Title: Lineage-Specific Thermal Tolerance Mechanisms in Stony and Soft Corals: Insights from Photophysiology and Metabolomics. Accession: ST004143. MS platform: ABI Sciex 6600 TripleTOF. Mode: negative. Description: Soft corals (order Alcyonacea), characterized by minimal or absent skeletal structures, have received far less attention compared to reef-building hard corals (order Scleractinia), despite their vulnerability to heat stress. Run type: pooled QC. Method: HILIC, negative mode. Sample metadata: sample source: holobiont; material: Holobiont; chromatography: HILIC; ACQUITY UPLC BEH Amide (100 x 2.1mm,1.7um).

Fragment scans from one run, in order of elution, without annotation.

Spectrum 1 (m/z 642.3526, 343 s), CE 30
peak_mz	612.292	624.332	624.358
RelativeIntensity	220	333	999

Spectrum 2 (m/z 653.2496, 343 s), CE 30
peak_mz	609.222	653.255
RelativeIntensity	276	999

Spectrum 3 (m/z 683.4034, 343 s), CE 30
peak_mz	665.382	683.405
RelativeIntensity	7	999

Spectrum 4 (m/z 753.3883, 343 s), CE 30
peak_mz	709.371
RelativeIntensity	999

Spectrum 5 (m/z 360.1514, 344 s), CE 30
peak_mz	144.078	145.065	180.104	223.116	330.131	330.147	360.151
RelativeIntensity	999	59	131	146	267	133	650

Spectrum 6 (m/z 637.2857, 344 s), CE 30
peak_mz	506.244	619.221
RelativeIntensity	677	999

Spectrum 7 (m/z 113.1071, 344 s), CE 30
peak_mz	68.995	95.952
RelativeIntensity	999	393

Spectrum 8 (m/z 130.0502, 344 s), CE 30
peak_mz	41.012
RelativeIntensity	999

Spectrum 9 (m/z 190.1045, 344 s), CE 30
peak_mz	58.840	59.013
RelativeIntensity	21	999

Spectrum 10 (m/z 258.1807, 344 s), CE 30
peak_mz	145.098
RelativeIntensity	999

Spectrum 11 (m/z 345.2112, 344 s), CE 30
peak_mz	113.107	157.100
RelativeIntensity	424	999

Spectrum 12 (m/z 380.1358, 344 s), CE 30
peak_mz	157.055
RelativeIntensity	999

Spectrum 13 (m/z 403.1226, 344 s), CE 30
peak_mz	59.014
RelativeIntensity	999

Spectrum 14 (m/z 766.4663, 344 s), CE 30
peak_mz	766.484
RelativeIntensity	999

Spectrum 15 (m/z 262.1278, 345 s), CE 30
peak_mz	100.040
RelativeIntensity	999

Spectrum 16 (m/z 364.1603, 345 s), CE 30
peak_mz	95.062	113.107	157.062	157.095
RelativeIntensity	107	556	999	207

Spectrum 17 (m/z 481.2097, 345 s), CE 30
peak_mz	157.067	276.060
RelativeIntensity	999	883

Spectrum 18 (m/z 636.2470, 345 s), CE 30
peak_mz	636.259	636.293	636.339
RelativeIntensity	999	749	250

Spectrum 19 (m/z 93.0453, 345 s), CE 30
peak_mz	93.051
RelativeIntensity	999

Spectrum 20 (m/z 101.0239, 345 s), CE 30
peak_mz	56.998	60.996
RelativeIntensity	644	999

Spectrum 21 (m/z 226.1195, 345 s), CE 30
peak_mz	130.047	130.055
RelativeIntensity	999	500

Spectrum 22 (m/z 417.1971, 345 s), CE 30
peak_mz	59.013	146.082	200.144	294.145
RelativeIntensity	593	999	312	567

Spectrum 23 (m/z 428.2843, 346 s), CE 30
peak_mz	116.073	145.097	187.105	384.300	428.284
RelativeIntensity	130	233	33	71	999

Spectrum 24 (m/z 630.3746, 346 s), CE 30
peak_mz	322.119	322.747	323.070	323.393	324.137	324.773	325.096	325.120	325.745	325.766	326.086	326.305	326.397	326.733	326.946	327.302	586.353	630.381
RelativeIntensity	26	318	106	53	133	159	106	80	80	80	266	80	80	53	107	80	999	610

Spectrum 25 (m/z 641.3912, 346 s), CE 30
peak_mz	623.282	641.390
RelativeIntensity	43	999

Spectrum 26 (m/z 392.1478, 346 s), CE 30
peak_mz	130.088	164.040	205.125	222.105	357.093	357.112
RelativeIntensity	536	451	505	700	666	999

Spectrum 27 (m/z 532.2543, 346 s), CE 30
peak_mz	532.182	532.224	532.248	532.269
RelativeIntensity	533	799	400	999

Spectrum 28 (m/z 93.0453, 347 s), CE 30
peak_mz	65.014	93.045
RelativeIntensity	999	398

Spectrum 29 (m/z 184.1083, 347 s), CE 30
peak_mz	101.973
RelativeIntensity	999

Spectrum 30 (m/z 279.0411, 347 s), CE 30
peak_mz	59.014
RelativeIntensity	999
